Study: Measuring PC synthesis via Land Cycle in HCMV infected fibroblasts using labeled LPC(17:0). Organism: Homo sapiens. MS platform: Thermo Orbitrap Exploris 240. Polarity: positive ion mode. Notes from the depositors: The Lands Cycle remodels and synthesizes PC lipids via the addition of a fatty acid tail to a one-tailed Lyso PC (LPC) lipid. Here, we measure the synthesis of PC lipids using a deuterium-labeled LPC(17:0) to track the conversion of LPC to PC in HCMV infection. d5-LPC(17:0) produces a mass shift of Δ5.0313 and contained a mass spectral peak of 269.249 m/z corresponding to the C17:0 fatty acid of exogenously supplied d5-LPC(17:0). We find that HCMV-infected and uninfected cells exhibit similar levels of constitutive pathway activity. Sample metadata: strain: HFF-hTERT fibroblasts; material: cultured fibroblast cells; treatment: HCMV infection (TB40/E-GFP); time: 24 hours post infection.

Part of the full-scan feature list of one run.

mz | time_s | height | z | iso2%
922.880 | 781 | 5.7e5 | 1 | -
956.864 | 781 | 3.6e5 | - | -
969.958 | 781 | 2.5e5 | 1 | 37
1040.958 | 781 | 2.2e5 | 1 | -
901.762 | 781 | 2.0e5 | 1 | -
953.776 | 781 | 7.9e4 | 1 | -
953.922 | 781 | 7.2e4 | - | -
1345.146 | 782 | 1.1e5 | - | -
897.773 | 782 | 1.2e5 | - | -
957.867 | 783 | 2.6e5 | - | -
1347.159 | 783 | 8.9e4 | 1 | 41
944.864 | 784 | 2.0e5 | 1 | -
881.758 | 784 | 7.9e4 | - | -
850.822 | 784 | 5.9e5 | 1 | 16
855.777 | 784 | 3.6e5 | 1 | -
1028.958 | 784 | 1.1e5 | 1 | -
715.636 | 784 | 1.0e5 | 1 | -
710.682 | 784 | 8.2e4 | 1 | -
794.775 | 784 | 7.3e4 | 1 | -
934.916 | 785 | 6.8e5 | 1 | 17
948.895 | 785 | 2.0e5 | 1 | -
920.901 | 785 | 1.9e5 | 1 | -
911.880 | 785 | 1.5e5 | 1 | -
995.974 | 785 | 9.8e4 | 1 | -
892.869 | 785 | 7.3e4 | 1 | -
911.804 | 785 | 4.7e5 | 1 | 22
748.697 | 786 | 6.7e5 | 1 | 18
769.626 | 786 | 6.8e4 | 1 | -
832.791 | 787 | 6.1e5 | 1 | 23
753.652 | 787 | 4.2e5 | 1 | 18
818.775 | 787 | 9.6e4 | 1 | -
1017.788 | 787 | 6.6e4 | 2 | -
933.867 | 789 | 5.5e5 | - | -
1018.787 | 789 | 1.0e5 | 2 | -
937.820 | 790 | 1.8e5 | 1 | 30
876.838 | 790 | 1.1e5 | 1 | -
960.933 | 790 | 9.5e4 | 1 | -
932.864 | 791 | 8.0e5 | - | -
1016.958 | 791 | 6.4e5 | 1 | 26
934.873 | 791 | 2.7e5 | - | -
983.974 | 791 | 1.1e5 | 1 | -
971.883 | 791 | 7.3e4 | - | -
838.822 | 792 | 8.8e5 | 1 | 19
908.900 | 792 | 2.6e5 | 1 | 19
880.869 | 792 | 1.3e5 | 1 | 23
899.880 | 792 | 1.1e5 | 1 | -
821.795 | 792 | 9.8e4 | 1 | -
565.554 | 792 | 1.2e5 | 1 | -
551.540 | 792 | 8.5e4 | 1 | -
843.778 | 793 | 5.2e5 | 1 | 22
899.805 | 794 | 3.4e5 | - | -
858.806 | 794 | 1.8e5 | 1 | 21
779.668 | 794 | 1.2e5 | 1 | -
970.880 | 794 | 1.1e5 | - | -
774.713 | 794 | 1.9e5 | 1 | 19
703.637 | 796 | 1.1e5 | 1 | -
782.775 | 796 | 7.2e4 | - | -
948.931 | 797 | 6.6e5 | 1 | 19
864.838 | 797 | 5.0e5 | 1 | 16
958.879 | 797 | 4.8e5 | 1 | -
920.864 | 797 | 4.6e5 | 1 | 31
1004.958 | 797 | 4.6e5 | 1 | 26
1042.974 | 797 | 3.0e5 | 1 | 22
869.793 | 797 | 2.3e5 | 1 | 18
934.917 | 797 | 1.4e5 | 1 | -
1373.178 | 797 | 1.4e5 | 1 | -
925.821 | 797 | 1.2e5 | 1 | 27
963.835 | 797 | 9.2e4 | 1 | -
994.858 | 797 | 8.7e4 | 1 | 45
1078.953 | 797 | 8.5e4 | 1 | -
1457.270 | 797 | 6.9e4 | 1 | -
808.791 | 797 | 5.5e5 | 1 | 21
369.352 | 797 | 3.9e5 | 1 | -
794.775 | 797 | 9.5e4 | - | -
729.652 | 798 | 5.4e5 | 1 | 14
724.697 | 798 | 4.9e5 | 1 | 16
766.744 | 798 | 6.9e4 | - | -
1054.798 | 799 | 7.2e4 | 2 | -
946.880 | 801 | 2.2e5 | 1 | -
1030.974 | 801 | 1.6e5 | 1 | 27
974.947 | 801 | 7.6e4 | 1 | -
890.854 | 802 | 7.0e4 | 1 | -
936.931 | 804 | 7.3e5 | 1 | 23
852.838 | 804 | 5.6e5 | 1 | 21
750.713 | 804 | 3.8e5 | 1 | 15
913.819 | 804 | 3.8e5 | 1 | 24
834.806 | 804 | 3.4e5 | 1 | 25
857.793 | 804 | 3.2e5 | 1 | 19
755.668 | 804 | 2.4e5 | 1 | 17
1375.190 | 804 | 1.2e5 | 1 | 30
1068.990 | 804 | 8.4e4 | - | -
894.885 | 804 | 8.2e4 | 1 | -
565.554 | 804 | 6.6e4 | - | -
978.942 | 805 | 2.7e5 | 1 | 30
950.910 | 805 | 1.8e5 | 1 | -
922.916 | 805 | 1.4e5 | 1 | -
820.791 | 805 | 6.6e4 | 1 | -
973.899 | 807 | 7.2e4 | - | -
939.835 | 808 | 8.2e4 | 1 | 42
934.880 | 809 | 3.7e5 | 1 | -
1018.974 | 809 | 2.5e5 | 1 | 34
962.948 | 809 | 1.3e5 | 1 | -
878.854 | 809 | 1.2e5 | 1 | -
972.896 | 809 | 9.6e4 | - | -
1091.806 | 809 | 8.6e4 | 2 | -
822.806 | 811 | 6.6e4 | 1 | -
776.728 | 812 | 5.5e5 | 1 | 18
860.822 | 812 | 4.7e5 | 1 | 17
781.683 | 812 | 2.9e5 | 1 | 27
1044.989 | 812 | 2.8e5 | 1 | 29
965.852 | 812 | 8.8e4 | 1 | -
846.807 | 812 | 7.3e4 | 1 | -
960.895 | 814 | 4.3e5 | 1 | -
986.910 | 816 | 3.7e5 | 1 | -
950.948 | 816 | 2.1e5 | 1 | 21
1071.006 | 816 | 1.9e5 | 1 | 30
922.881 | 816 | 1.8e5 | 1 | -
1006.974 | 816 | 1.7e5 | 1 | 27
866.854 | 816 | 1.5e5 | 1 | 16
1401.209 | 816 | 9.8e4 | 1 | -
871.808 | 816 | 7.6e4 | 1 | -
1128.815 | 817 | 8.8e4 | 2 | -
948.896 | 819 | 1.3e5 | 1 | -
876.911 | 819 | 8.2e4 | 1 | -
1032.990 | 819 | 8.4e4 | 1 | 31
892.869 | 820 | 7.2e4 | 1 | -
922.856 | 821 | 1.9e5 | 1 | 27
1006.951 | 821 | 1.4e5 | 1 | 25
974.911 | 823 | 1.4e5 | 1 | 18
1059.006 | 823 | 8.5e4 | 1 | -
1403.220 | 823 | 7.0e4 | 1 | -
731.668 | 823 | 6.5e4 | 1 | -
369.352 | 824 | 6.1e5 | 1 | 5
794.775 | 824 | 1.3e5 | 1 | 17
757.683 | 825 | 9.9e5 | 1 | 15
822.806 | 825 | 2.1e5 | 1 | 24
948.873 | 825 | 2.0e5 | 1 | 21
1032.967 | 825 | 1.3e5 | 1 | 26
773.657 | 825 | 1.0e5 | 1 | -
936.896 | 828 | 1.4e5 | 1 | 18
1020.991 | 828 | 6.9e4 | 1 | -
783.699 | 829 | 2.1e5 | 1 | 18
778.744 | 830 | 2.9e5 | 1 | -
862.837 | 830 | 2.6e5 | 1 | 26
962.911 | 831 | 2.0e5 | 1 | 29
1047.005 | 831 | 1.4e5 | 1 | 31
988.926 | 836 | 2.7e5 | 1 | 26
1202.835 | 836 | 7.5e4 | 2 | -
1429.241 | 836 | 7.0e4 | 1 | -
1073.021 | 836 | 1.8e5 | 1 | 35
850.837 | 837 | 1.1e5 | 1 | -
766.744 | 837 | 9.6e4 | 1 | -
771.700 | 838 | 8.7e4 | 1 | -
950.911 | 838 | 7.0e4 | - | -
904.942 | 842 | 1.4e5 | 1 | -
976.927 | 842 | 7.7e4 | 1 | -
1061.020 | 842 | 7.2e4 | 1 | -
803.822 | 842 | 6.8e4 | 1 | -
825.803 | 842 | 6.5e4 | - | -
950.889 | 845 | 6.8e4 | 1 | -
838.838 | 848 | 2.1e5 | 1 | 23
759.699 | 848 | 1.9e5 | 1 | 18
754.743 | 848 | 1.1e5 | 1 | -
864.853 | 850 | 7.5e5 | 1 | 20
780.759 | 850 | 6.7e5 | 1 | 22
785.715 | 850 | 5.6e5 | 1 | 19
369.352 | 850 | 3.7e5 | 1 | -
850.837 | 850 | 1.2e5 | 1 | 18
822.806 | 850 | 9.4e4 | 1 | -
964.926 | 851 | 6.6e4 | 1 | -
1277.354 | 851 | 9.6e4 | 2 | -
990.942 | 854 | 9.0e4 | 1 | 34
932.973 | 863 | 7.9e4 | 1 | -
1281.051 | 870 | 1.7e5 | 1 | 59
1365.146 | 870 | 7.1e4 | 1 | 59
787.731 | 873 | 1.1e5 | 1 | -
866.869 | 873 | 1.1e5 | - | -
867.873 | 873 | 9.8e4 | 1 | -
782.775 | 873 | 6.9e4 | 1 | -
369.352 | 874 | 8.7e4 | 1 | -
1263.187 | 886 | 9.1e4 | 1 | 43
1331.250 | 912 | 1.7e5 | 1 | 56
760.585 | 928 | 1.6e5 | - | -
402.118 | 928 | 7.1e4 | - | -
1399.311 | 936 | 6.6e4 | 1 | 68
497.382 | 942 | 1.1e5 | - | -
848.770 | 991 | 7.0e4 | - | -
810.755 | 991 | 7.0e4 | - | -
424.218 | 997 | 1.2e5 | - | -
647.522 | 1007 | 1.4e5 | - | -
531.272 | 1008 | 1.2e5 | - | -
453.225 | 1020 | 1.7e5 | - | -
551.356 | 1021 | 6.8e4 | - | -
592.463 | 1023 | 1.4e5 | - | -
981.867 | 1024 | 1.2e5 | - | -
461.309 | 1024 | 8.0e4 | - | -
532.363 | 1024 | 7.4e4 | - | -
382.171 | 1028 | 1.7e5 | - | -
401.184 | 1028 | 8.6e4 | - | -
483.272 | 1030 | 2.9e5 | - | -
